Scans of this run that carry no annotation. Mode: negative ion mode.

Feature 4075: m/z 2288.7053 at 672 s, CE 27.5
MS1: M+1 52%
(174.244 215)
(179.344 246)
(193.568 194)
(212.615 262)
(235.669 240)
(244.899 244)
(253.218 516)
(255.235 490)
(266.141 281)
(281.249 999)
(282.254 270)
(327.494 290)
(356.121 250)
(454.008 280)
(480.033 284)
(507.421 284)
(716.525 593)
(792.135 345)
(1281.141 367)
(1977.011 464)
(2071.335 452)

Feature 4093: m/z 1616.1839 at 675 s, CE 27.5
(168.044 21)
(279.233 999)
(280.237 219)
(283.264 337)
(284.268 80)
(508.341 55)
(509.342 21)
(770.571 220)
(771.574 188)

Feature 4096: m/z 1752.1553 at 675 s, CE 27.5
(132.730 429)
(225.277 598)
(269.341 577)
(705.347 851)
(1616.758 999)

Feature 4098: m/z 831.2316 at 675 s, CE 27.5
(168.044 30)
(279.233 999)
(280.236 203)
(283.264 329)
(284.267 70)
(508.339 41)
(770.571 34)
(771.573 24)

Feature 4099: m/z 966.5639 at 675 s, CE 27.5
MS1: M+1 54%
(91.975 420)
(112.987 999)
(132.122 82)
(189.860 89)

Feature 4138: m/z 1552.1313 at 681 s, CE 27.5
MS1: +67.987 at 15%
(259.242 75)
(283.264 452)
(303.233 999)
(480.312 106)
(766.541 185)

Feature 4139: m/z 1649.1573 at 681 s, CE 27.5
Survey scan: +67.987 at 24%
(152.996 37)
(180.904 23)
(209.351 22)
(218.245 20)
(223.002 36)
(241.014 126)
(271.983 26)
(281.249 168)
(283.264 183)
(347.195 30)
(419.257 114)
(581.311 120)
(612.192 29)
(863.567 999)
(935.076 35)

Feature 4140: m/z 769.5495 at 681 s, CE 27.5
(53.997 86)
(55.025 97)
(91.974 784)
(91.980 155)
(111.996 107)
(177.211 114)
(178.962 100)
(283.265 395)
(284.267 582)
(285.270 337)
(303.234 595)
(304.237 999)
(305.239 800)
(306.243 211)
(590.572 111)

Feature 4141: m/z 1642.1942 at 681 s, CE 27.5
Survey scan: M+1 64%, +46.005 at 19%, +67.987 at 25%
(113.708 94)
(129.136 100)
(155.256 114)
(161.158 148)
(187.801 140)
(279.232 999)
(280.240 160)
(283.264 398)
(305.247 143)
(573.250 172)
(770.571 239)
(810.284 204)
(942.049 230)

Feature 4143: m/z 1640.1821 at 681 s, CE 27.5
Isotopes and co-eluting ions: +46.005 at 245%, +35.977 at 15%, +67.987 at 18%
(121.737 112)
(124.104 125)
(125.887 107)
(279.233 999)
(283.264 758)
(303.233 746)
(369.368 237)
(538.123 223)
(754.012 264)
(794.569 264)
(849.080 272)
(1004.365 241)
(1016.866 273)
(1345.954 295)

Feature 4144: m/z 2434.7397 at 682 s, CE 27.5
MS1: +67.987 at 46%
(168.223 65)
(241.012 126)
(262.733 80)
(281.248 201)
(282.769 77)
(283.265 240)
(419.255 98)
(483.686 105)
(817.340 102)
(863.566 999)
(864.569 230)
(1187.965 113)
(1373.678 105)
(1646.087 119)
(2072.092 135)

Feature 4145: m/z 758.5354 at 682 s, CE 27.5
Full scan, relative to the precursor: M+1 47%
(57.086 34)
(91.973 139)
(253.218 170)
(269.249 63)
(281.249 999)
(524.874 51)
(758.531 91)

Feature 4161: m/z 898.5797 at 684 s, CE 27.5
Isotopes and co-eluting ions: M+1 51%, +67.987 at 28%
(91.973 39)
(112.987 999)
(279.232 41)

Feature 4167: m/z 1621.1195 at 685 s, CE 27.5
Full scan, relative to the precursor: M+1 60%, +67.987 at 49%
(132.542 56)
(231.941 67)
(259.241 69)
(283.264 301)
(284.270 112)
(303.233 999)
(304.236 258)
(588.692 89)
(766.540 245)
(767.547 157)
(1322.434 102)

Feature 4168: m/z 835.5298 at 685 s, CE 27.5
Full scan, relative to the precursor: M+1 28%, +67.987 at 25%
(91.976 920)
(93.113 69)
(105.125 68)
(109.844 69)
(112.944 67)
(129.151 67)
(140.013 79)
(280.236 88)
(283.265 409)
(284.268 432)
(303.233 999)
(304.237 843)
(328.235 93)
(619.054 77)

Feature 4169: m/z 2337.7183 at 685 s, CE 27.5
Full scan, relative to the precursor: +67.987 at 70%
(161.849 62)
(181.939 71)
(245.739 81)
(264.963 87)
(283.265 324)
(303.233 999)
(480.309 168)
(500.699 90)
(766.545 192)
(970.153 119)
(1433.828 126)
(1640.953 128)

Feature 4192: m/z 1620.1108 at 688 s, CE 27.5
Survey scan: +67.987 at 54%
(117.919 86)
(124.401 91)
(127.454 80)
(149.347 99)
(153.925 87)
(159.575 90)
(168.280 97)
(175.381 118)
(196.010 107)
(213.853 113)
(259.245 187)
(264.573 140)
(275.729 117)
(279.233 422)
(280.237 317)
(283.264 539)
(284.267 163)
(303.233 999)
(608.053 179)
(745.627 197)
(766.542 381)
(774.568 190)
(1109.786 218)

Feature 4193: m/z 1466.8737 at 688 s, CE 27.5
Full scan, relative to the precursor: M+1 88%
(154.904 108)
(158.047 146)
(231.826 120)
(306.082 999)
(667.231 137)
(733.090 120)
(911.866 131)
(924.938 124)
(1337.086 133)
(1466.874 756)

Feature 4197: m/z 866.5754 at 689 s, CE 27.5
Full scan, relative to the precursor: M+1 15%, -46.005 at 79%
(91.976 999)
(92.914 82)
(104.944 82)
(107.854 89)
(282.253 111)
(283.261 152)
(331.264 435)
(406.397 107)
(525.629 102)
(550.740 105)
(866.577 230)

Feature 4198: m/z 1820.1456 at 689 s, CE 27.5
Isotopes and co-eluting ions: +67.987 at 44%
(171.705 567)
(230.037 700)
(282.198 549)
(285.001 609)
(285.811 565)
(576.231 744)
(703.616 820)
(945.119 773)
(1061.241 866)
(1278.265 816)
(1300.689 999)
(1335.434 894)
(1563.687 983)
(1714.693 892)

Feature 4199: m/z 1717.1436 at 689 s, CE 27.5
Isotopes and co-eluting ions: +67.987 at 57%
(125.052 69)
(126.377 67)
(157.491 97)
(194.361 95)
(220.120 92)
(281.250 157)
(283.265 238)
(311.313 115)
(419.256 171)
(492.866 118)
(546.219 119)
(863.566 999)
(1640.070 152)

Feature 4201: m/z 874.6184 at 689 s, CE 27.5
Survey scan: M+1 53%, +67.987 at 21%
(61.988 80)
(89.025 999)
(91.977 111)
(111.047 93)
(233.124 90)
(279.234 201)
(283.266 186)
(474.487 90)
(535.527 97)

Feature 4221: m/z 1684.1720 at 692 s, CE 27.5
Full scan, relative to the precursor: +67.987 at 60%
(158.217 273)
(159.672 199)
(162.700 208)
(171.818 219)
(213.800 256)
(218.258 229)
(226.432 259)
(249.237 276)
(279.233 999)
(283.264 280)
(287.693 314)
(362.214 286)
(504.009 338)
(790.820 428)
(1398.286 452)

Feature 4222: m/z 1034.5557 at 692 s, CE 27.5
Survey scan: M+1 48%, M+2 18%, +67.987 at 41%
(78.932 43)
(91.972 68)
(91.978 117)
(98.116 47)
(112.987 999)
(180.974 64)
(281.230 41)
(530.453 47)
(617.191 54)
(698.114 48)
(859.188 47)
(983.837 60)

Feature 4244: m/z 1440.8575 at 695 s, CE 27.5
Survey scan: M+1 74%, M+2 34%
(111.881 183)
(306.083 999)
(309.684 208)
(395.376 264)
(563.330 234)
(576.146 268)
(681.817 236)
(836.339 257)
(1133.770 261)
(1207.652 302)
(1440.847 844)

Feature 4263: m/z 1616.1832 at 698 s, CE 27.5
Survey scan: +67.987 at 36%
(135.573 103)
(135.917 85)
(208.777 107)
(232.047 108)
(269.522 131)
(279.233 999)
(283.264 337)
(291.677 140)
(329.065 138)
(671.126 171)
(1183.745 225)

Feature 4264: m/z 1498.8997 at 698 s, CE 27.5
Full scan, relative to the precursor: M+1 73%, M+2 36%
(109.862 199)
(306.083 746)
(821.606 222)
(1191.818 337)
(1498.897 999)

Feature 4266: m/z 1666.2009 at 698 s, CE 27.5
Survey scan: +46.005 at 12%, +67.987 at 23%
(115.627 37)
(168.042 56)
(232.111 68)
(237.031 82)
(279.233 999)
(283.264 904)
(285.260 114)
(329.249 709)
(508.341 207)
(637.701 85)
(655.284 85)
(770.574 397)
(820.585 295)
(1349.133 95)
(1532.670 100)

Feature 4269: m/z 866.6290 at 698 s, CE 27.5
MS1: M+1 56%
(91.971 91)
(91.978 330)
(205.067 45)
(231.182 49)
(307.105 50)
(331.264 999)
(383.715 45)
(492.344 74)
(806.606 116)

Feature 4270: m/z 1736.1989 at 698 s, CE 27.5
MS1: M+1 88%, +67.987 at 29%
(160.976 504)
(276.469 549)
(305.249 999)
(329.241 718)
(403.213 593)
(901.667 919)

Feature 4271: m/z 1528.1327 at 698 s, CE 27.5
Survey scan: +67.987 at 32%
(151.895 70)
(159.858 72)
(251.536 70)
(279.233 999)
(283.264 300)
(298.034 87)
(410.749 81)
(658.648 86)
(742.541 156)
(771.992 82)

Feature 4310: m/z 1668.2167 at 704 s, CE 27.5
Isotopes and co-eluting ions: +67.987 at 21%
(224.070 21)
(283.264 337)
(284.268 62)
(305.249 999)
(306.252 249)
(508.340 59)
(509.345 20)
(796.587 220)
(797.590 156)

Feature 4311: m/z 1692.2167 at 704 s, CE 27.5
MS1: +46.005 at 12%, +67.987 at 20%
(168.044 40)
(224.070 33)
(283.264 689)
(284.268 127)
(285.259 136)
(286.263 40)
(305.212 30)
(305.249 999)
(305.285 25)
(306.252 231)
(329.249 585)
(330.253 171)
(440.889 22)
(488.457 21)
(490.333 39)
(508.342 159)
(509.343 56)
(796.585 217)
(797.591 146)
(820.586 176)
(821.587 114)
(1273.811 26)
(1390.642 25)

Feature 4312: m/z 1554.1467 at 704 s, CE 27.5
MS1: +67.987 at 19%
(164.854 21)
(279.233 999)
(283.264 336)
(348.414 23)
(480.309 53)
(742.541 156)

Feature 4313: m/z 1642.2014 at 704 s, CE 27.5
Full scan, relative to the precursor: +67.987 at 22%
(159.195 58)
(199.542 64)
(246.953 75)
(279.233 938)
(280.236 140)
(283.264 541)
(284.268 213)
(305.250 999)
(306.252 259)
(652.999 90)
(761.749 90)
(770.568 181)
(771.576 241)
(772.198 84)
(796.578 186)
(797.586 216)
(850.114 93)
(885.262 111)
(1388.096 116)

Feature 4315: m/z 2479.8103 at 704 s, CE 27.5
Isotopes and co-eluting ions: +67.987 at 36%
(171.729 45)
(246.578 45)
(279.233 67)
(283.265 424)
(285.268 49)
(305.249 999)
(306.251 94)
(364.315 54)
(508.339 125)
(796.589 440)
(797.577 81)
(862.336 67)

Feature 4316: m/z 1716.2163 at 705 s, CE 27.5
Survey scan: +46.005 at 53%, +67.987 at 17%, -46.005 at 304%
(126.061 57)
(162.526 60)
(219.431 55)
(242.433 68)
(283.265 656)
(284.269 106)
(285.259 249)
(288.338 73)
(309.784 72)
(329.249 999)
(330.253 214)
(431.536 71)
(503.571 74)
(508.342 151)
(517.628 77)
(732.257 82)
(820.586 271)
(821.595 196)
(865.586 81)
(872.835 82)
(1111.141 97)
(1454.751 102)

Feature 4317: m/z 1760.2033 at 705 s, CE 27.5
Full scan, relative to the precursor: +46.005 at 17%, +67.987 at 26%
(126.837 211)
(136.579 256)
(145.232 253)
(185.937 270)
(282.155 355)
(283.264 999)
(292.087 311)
(305.249 784)
(329.247 580)
(371.022 372)
(400.107 399)
(484.770 423)
(499.281 423)
(499.374 354)
(737.795 429)
(800.173 407)
(1029.472 561)
(1466.880 550)

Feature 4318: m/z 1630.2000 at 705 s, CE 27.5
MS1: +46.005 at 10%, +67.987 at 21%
(189.523 83)
(191.171 99)
(203.404 121)
(210.913 90)
(215.850 90)
(224.070 117)
(266.782 101)
(267.234 522)
(269.250 210)
(278.217 108)
(281.223 146)
(281.248 740)
(283.265 533)
(290.353 108)
(305.249 999)
(306.253 321)
(508.343 159)
(548.175 138)
(758.581 259)
(759.578 148)
(796.588 191)
(797.578 175)

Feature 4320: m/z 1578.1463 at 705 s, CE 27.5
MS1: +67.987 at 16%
(113.160 58)
(156.096 59)
(161.565 62)
(179.923 78)
(188.418 81)
(279.234 999)
(283.265 354)
(362.895 92)
(455.657 85)
(506.344 108)
(742.539 158)
(950.622 131)
(999.320 133)
(999.544 116)
(1118.396 116)
(1152.229 125)
(1450.118 121)

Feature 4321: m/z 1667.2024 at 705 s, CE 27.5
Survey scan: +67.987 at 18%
(279.234 859)
(283.264 861)
(284.267 262)
(303.233 220)
(305.248 841)
(311.516 263)
(329.249 999)
(330.252 218)
(352.004 290)
(485.707 279)
(494.229 244)

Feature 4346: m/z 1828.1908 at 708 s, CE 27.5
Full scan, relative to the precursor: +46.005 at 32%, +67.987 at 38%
(127.259 505)
(193.882 587)
(256.854 611)
(291.473 846)
(389.200 707)
(571.328 850)
(602.463 878)
(613.523 913)
(721.166 865)
(991.074 921)
(1074.396 943)
(1190.984 997)
(1235.928 939)
(1294.331 999)

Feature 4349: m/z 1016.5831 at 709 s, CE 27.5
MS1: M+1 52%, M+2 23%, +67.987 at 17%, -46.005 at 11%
(91.973 283)
(91.979 132)
(112.987 999)
(121.939 87)
(126.168 86)
(253.952 86)
(431.157 94)
(502.274 95)
(561.559 85)
(575.930 88)
(749.294 95)
(765.399 110)

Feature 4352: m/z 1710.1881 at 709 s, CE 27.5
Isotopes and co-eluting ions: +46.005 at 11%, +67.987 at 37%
(227.342 601)
(260.860 665)
(367.440 716)
(441.150 947)
(476.717 923)
(533.808 831)
(962.576 859)
(1242.417 999)

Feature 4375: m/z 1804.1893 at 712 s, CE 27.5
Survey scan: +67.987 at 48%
(145.072 670)
(146.037 552)
(147.966 704)
(155.077 651)
(189.313 724)
(210.186 661)
(305.250 919)
(330.210 801)
(340.525 881)
(382.382 999)
(459.228 957)
(482.529 965)

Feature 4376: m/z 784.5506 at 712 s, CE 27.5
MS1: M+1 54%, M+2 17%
(58.053 27)
(91.972 80)
(91.979 75)
(152.154 30)
(279.233 999)
(281.249 74)
(297.278 51)
(522.323 42)
(621.948 36)
(632.980 36)

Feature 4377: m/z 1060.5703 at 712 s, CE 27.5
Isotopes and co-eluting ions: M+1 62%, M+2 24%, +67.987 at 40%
(90.949 64)
(91.976 289)
(102.069 57)
(112.987 999)
(137.871 69)
(180.974 125)
(454.091 70)
(485.992 76)
(645.670 71)

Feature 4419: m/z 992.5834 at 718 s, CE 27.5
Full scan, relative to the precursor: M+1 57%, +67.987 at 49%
(91.973 69)
(98.991 24)
(112.987 999)
(220.133 28)
(582.713 24)
(869.136 28)

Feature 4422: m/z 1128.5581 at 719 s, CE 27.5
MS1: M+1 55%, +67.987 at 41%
(80.027 57)
(91.974 597)
(112.987 999)
(180.974 109)
(186.063 79)
(248.962 96)
(257.878 79)
(534.122 82)

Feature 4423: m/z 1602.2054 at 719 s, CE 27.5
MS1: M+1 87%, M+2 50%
(246.223 235)
(254.799 236)
(255.233 718)
(265.734 257)
(283.263 337)
(305.249 999)
(730.568 612)
(796.584 444)
(805.877 353)
(916.673 362)
(1271.888 407)
(1305.727 405)

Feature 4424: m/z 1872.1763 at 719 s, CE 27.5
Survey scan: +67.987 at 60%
(133.519 508)
(137.429 481)
(138.408 543)
(163.534 473)
(163.548 530)
(180.973 620)
(198.549 691)
(199.994 600)
(389.766 739)
(432.085 933)
(918.157 921)
(1062.146 999)

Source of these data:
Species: Mus musculus
MS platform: Thermo Q Exactive Orbitrap
Study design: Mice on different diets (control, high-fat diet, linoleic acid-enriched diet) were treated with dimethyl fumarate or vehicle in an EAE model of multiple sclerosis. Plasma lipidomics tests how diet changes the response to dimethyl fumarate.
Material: blood plasma
Treatment: vehicle
Medium: linoleic acid-enriched diet
Sample: sample source: Plasma; diet: LA
Data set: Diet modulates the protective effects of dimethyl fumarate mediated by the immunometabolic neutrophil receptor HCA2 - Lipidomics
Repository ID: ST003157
